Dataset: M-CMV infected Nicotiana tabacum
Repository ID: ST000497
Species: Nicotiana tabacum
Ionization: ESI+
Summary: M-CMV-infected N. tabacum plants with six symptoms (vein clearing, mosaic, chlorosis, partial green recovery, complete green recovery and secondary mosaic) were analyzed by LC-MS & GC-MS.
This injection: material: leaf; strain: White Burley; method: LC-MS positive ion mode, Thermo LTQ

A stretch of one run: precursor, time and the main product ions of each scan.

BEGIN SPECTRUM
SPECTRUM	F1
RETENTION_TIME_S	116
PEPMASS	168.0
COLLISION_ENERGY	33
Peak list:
[119.9,18]
[121.0,100]
[122.0,4]
[149.9,6]
END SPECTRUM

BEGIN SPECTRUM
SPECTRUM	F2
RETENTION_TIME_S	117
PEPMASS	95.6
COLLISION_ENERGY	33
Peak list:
[94.9,100]
[96.0,97]
END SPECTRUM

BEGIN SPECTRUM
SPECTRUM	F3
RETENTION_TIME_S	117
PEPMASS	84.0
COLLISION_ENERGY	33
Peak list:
[83.9,100]
END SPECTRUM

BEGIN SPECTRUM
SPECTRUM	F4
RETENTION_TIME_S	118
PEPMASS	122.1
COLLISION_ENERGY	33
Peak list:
[104.9,100]
[122.0,57]
END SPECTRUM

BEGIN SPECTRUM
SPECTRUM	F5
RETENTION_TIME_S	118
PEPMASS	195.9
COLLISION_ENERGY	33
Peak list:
[122.0,100]
[150.1,34]
[162.8,7]
[163.8,82]
[177.1,5]
[178.1,4]
[181.7,4]
END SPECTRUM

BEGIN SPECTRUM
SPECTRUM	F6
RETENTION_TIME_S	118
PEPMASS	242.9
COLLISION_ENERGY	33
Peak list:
[105.0,5]
[121.9,100]
END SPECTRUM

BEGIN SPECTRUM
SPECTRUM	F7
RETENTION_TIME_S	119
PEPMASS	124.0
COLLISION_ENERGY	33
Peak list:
[105.1,5]
[106.0,100]
[107.0,3]
[123.9,2]
END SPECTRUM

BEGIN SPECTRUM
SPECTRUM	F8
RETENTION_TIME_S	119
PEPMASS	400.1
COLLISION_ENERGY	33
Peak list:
[122.0,100]
[149.1,3]
[204.8,3]
[278.6,3]
[279.2,27]
END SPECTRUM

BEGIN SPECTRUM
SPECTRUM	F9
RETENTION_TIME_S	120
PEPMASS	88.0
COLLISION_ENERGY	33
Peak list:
[86.9,23]
[88.0,100]
END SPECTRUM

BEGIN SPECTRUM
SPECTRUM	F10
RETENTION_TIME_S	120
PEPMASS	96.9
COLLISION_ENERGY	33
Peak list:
[95.9,50]
[97.0,100]
END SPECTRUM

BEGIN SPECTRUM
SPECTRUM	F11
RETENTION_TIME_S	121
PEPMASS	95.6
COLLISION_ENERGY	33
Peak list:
[94.9,100]
[95.9,82]
END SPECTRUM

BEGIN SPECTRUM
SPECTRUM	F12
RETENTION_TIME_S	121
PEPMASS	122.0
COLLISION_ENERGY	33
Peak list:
[105.0,100]
[122.0,24]
END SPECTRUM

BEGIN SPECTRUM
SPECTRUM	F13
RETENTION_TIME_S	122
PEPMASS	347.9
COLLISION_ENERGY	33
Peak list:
[125.0,2]
[169.0,100]
[180.0,9]
[313.1,7]
[329.2,3]
[330.8,30]
END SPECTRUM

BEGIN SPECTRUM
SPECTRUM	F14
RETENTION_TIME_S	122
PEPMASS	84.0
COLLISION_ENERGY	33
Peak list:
[83.8,100]
END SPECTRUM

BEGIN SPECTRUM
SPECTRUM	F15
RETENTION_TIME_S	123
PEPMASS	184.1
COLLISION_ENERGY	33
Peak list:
[123.9,21]
[167.0,100]
[168.0,4]
END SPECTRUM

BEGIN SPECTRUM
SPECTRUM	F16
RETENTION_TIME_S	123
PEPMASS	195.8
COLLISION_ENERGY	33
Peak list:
[89.1,3]
[122.1,5]
[133.0,3]
[163.0,13]
[163.9,100]
[177.1,7]
[178.2,7]
[179.1,3]
[181.9,4]
END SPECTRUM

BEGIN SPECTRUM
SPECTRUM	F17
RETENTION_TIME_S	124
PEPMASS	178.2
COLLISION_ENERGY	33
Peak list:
[122.1,3]
[131.9,6]
[132.9,3]
[134.0,3]
[135.0,5]
[137.0,15]
[145.9,10]
[149.2,4]
[149.9,20]
[151.0,3]
[159.1,6]
[160.1,10]
[161.0,14]
[178.1,100]
END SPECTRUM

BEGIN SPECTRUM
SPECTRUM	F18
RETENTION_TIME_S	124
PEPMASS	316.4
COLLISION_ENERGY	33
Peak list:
[158.9,4]
[176.1,13]
[184.2,3]
[216.1,100]
[217.2,10]
[260.2,5]
END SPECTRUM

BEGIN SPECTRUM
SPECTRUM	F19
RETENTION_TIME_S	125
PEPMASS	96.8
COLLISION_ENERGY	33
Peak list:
[95.9,60]
[96.9,100]
END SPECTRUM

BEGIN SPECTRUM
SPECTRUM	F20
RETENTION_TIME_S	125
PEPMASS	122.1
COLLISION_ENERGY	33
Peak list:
[104.9,100]
[122.0,31]
END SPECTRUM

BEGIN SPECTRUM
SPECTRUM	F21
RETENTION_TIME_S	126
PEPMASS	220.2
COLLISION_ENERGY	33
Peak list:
[89.9,35]
[115.8,4]
[174.1,5]
[184.1,23]
[202.1,100]
[203.2,3]
END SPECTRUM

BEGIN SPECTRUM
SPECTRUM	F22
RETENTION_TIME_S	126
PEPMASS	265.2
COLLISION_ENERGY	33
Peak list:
[89.0,5]
[98.0,3]
[113.9,15]
[115.0,10]
[152.0,9]
[177.0,68]
[178.0,5]
[206.1,22]
[207.1,4]
[248.2,100]
[249.2,9]
END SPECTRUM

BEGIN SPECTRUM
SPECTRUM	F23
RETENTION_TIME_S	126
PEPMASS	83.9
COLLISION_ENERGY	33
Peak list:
[83.1,3]
[83.9,100]
END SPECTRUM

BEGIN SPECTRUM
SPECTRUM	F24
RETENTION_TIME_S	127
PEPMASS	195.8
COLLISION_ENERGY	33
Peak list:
[163.2,19]
[164.1,100]
[177.0,4]
[177.9,6]
[179.0,3]
[181.8,5]
END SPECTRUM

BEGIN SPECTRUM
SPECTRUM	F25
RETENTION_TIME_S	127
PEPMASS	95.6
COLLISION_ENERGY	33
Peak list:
[67.9,1]
[96.0,100]
END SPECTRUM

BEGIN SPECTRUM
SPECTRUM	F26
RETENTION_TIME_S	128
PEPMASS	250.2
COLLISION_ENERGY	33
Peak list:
[82.0,2]
[84.0,100]
END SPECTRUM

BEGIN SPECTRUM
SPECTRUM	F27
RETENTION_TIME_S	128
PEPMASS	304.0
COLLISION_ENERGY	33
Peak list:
[199.1,22]
[203.2,2]
[285.1,8]
[286.3,22]
[287.0,100]
END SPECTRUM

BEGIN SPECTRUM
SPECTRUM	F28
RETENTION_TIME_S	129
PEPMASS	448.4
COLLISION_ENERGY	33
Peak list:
[259.1,100]
[260.1,14]
[277.2,12]
[284.1,40]
[285.3,8]
[301.2,75]
[302.2,34]
[319.1,41]
[388.3,9]
[402.3,5]
[406.4,54]
[407.3,11]
[430.3,65]
[431.3,26]
END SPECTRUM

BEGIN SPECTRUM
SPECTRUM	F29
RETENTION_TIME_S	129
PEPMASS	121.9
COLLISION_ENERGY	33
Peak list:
[104.9,100]
[122.0,28]
END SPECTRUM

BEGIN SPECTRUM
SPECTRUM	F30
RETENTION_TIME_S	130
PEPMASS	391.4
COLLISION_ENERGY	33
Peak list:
[148.9,20]
[162.0,16]
[163.1,4]
[165.1,3]
[167.1,4]
[170.2,4]
[188.0,9]
[201.2,2]
[219.1,100]
[220.1,12]
[278.9,6]
[308.2,5]
[334.4,4]
[373.5,2]
END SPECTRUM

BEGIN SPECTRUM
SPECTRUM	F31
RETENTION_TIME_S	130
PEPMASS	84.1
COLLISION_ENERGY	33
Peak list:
[83.9,100]
END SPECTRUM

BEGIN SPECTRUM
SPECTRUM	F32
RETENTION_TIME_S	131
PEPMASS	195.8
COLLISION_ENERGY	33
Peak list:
[163.2,16]
[163.9,100]
[177.0,3]
[178.1,6]
[179.0,2]
[181.8,4]
END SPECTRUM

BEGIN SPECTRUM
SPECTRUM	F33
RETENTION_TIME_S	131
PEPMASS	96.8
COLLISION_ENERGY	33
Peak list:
[68.1,1]
[96.8,100]
END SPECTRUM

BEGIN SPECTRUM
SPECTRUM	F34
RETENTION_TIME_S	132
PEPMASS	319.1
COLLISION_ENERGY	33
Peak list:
[259.2,2]
[277.1,100]
[278.2,12]
[284.1,52]
[285.2,7]
[301.3,24]
[302.2,41]
[303.3,5]
END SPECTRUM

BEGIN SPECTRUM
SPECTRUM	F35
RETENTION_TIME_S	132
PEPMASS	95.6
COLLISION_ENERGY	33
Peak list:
[94.9,100]
[96.0,89]
END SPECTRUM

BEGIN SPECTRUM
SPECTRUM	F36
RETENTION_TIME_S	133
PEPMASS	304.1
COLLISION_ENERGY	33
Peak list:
[199.1,19]
[285.1,2]
[286.0,6]
[286.9,100]
END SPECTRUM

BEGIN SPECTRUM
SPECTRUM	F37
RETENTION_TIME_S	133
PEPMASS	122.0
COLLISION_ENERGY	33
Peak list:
[104.9,100]
[122.0,38]
END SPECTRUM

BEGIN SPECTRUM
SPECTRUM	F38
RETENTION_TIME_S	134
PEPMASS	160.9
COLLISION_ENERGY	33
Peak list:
[143.9,100]
END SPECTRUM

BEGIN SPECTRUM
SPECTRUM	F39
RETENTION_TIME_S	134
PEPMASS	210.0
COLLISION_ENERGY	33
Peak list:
[177.9,3]
[191.1,28]
[192.1,100]
[193.0,46]
END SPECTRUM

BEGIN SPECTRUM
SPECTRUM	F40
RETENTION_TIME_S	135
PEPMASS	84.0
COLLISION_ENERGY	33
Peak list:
[83.5,6]
[84.1,100]
END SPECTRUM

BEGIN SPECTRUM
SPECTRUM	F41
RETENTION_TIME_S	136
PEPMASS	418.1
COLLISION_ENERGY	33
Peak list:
[149.1,3]
[189.9,6]
[191.1,23]
[192.0,28]
[193.1,8]
[208.1,9]
[209.2,100]
[210.1,80]
END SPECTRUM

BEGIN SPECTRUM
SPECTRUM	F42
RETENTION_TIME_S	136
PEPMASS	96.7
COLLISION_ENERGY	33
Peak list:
[95.8,83]
[96.9,100]
END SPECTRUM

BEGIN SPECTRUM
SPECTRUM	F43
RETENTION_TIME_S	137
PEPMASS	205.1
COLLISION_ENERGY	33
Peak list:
[188.0,100]
END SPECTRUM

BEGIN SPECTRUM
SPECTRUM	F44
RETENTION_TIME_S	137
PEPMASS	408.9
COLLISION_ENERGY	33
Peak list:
[146.1,4]
[188.1,36]
[205.1,100]
END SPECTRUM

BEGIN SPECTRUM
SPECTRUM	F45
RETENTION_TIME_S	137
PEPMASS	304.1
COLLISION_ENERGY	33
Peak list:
[199.2,19]
[258.1,26]
[259.1,9]
[276.9,6]
[285.2,3]
[286.2,17]
[286.9,100]
[288.1,5]
END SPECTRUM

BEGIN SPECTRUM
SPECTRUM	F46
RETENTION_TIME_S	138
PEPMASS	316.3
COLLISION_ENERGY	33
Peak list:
[101.9,100]
[103.0,4]
[114.9,3]
[123.0,29]
[128.1,5]
[184.1,9]
[255.2,3]
END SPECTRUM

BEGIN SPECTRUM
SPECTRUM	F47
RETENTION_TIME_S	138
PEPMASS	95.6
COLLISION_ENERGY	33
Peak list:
[94.9,100]
[95.9,98]
END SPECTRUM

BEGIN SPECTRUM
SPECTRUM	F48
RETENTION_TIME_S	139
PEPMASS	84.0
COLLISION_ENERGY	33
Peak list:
[83.9,100]
END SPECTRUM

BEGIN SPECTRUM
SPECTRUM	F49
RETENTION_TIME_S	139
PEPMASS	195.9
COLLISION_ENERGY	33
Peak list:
[163.1,13]
[163.9,100]
[177.1,3]
[178.1,3]
[179.1,2]
[181.7,5]
END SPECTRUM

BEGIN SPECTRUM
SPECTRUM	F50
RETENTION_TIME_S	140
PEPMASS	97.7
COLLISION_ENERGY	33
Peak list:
[54.8,2]
[68.9,1]
[98.0,100]
END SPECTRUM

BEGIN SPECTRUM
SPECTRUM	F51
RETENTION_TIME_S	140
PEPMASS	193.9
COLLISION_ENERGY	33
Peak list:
[87.9,5]
[133.1,4]
[135.0,9]
[148.9,5]
[150.9,4]
[159.0,47]
[161.0,9]
[162.0,54]
[165.0,6]
[166.1,7]
[175.0,13]
[176.3,48]
[177.1,100]
[179.5,6]
END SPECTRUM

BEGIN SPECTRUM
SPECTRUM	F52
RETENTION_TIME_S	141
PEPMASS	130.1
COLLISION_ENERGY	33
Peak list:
[74.0,2]
[130.0,100]
END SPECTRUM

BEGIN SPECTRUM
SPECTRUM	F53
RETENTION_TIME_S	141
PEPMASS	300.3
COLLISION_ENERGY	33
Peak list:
[102.0,5]
[123.0,5]
[130.0,2]
[159.1,2]
[193.2,100]
[216.2,9]
[234.2,5]
[234.9,3]
[283.3,3]
END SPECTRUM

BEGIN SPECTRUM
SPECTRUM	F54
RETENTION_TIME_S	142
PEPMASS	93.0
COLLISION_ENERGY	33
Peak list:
[61.0,1]
[74.0,1]
[74.9,2]
[93.0,100]
END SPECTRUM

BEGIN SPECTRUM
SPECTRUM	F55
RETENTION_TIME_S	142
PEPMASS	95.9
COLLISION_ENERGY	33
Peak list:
[94.8,84]
[95.9,100]
END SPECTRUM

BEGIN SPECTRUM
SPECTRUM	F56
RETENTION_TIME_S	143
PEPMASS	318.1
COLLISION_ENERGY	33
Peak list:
[120.9,4]
[179.1,5]
[180.2,7]
[187.0,17]
[205.0,73]
[229.1,35]
[247.1,59]
[265.1,100]
[283.0,3]
[300.4,16]
[301.1,57]
END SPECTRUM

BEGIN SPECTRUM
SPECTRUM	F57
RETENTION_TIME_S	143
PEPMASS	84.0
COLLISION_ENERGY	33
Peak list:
[55.0,1]
[56.0,1]
[83.8,100]
END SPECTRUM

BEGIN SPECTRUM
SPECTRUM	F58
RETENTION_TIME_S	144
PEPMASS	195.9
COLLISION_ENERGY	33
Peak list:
[163.2,13]
[164.0,100]
[177.1,3]
[178.0,4]
[181.8,6]
END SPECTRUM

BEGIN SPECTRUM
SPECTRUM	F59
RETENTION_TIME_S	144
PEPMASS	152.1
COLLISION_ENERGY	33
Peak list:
[123.0,28]
[123.9,6]
[133.0,3]
[134.1,5]
[135.0,100]
[151.9,4]
END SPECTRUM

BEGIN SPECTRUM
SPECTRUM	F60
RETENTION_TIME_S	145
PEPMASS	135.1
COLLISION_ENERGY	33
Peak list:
[73.0,5]
[88.9,100]
[107.0,3]
[117.0,10]
[135.1,25]
END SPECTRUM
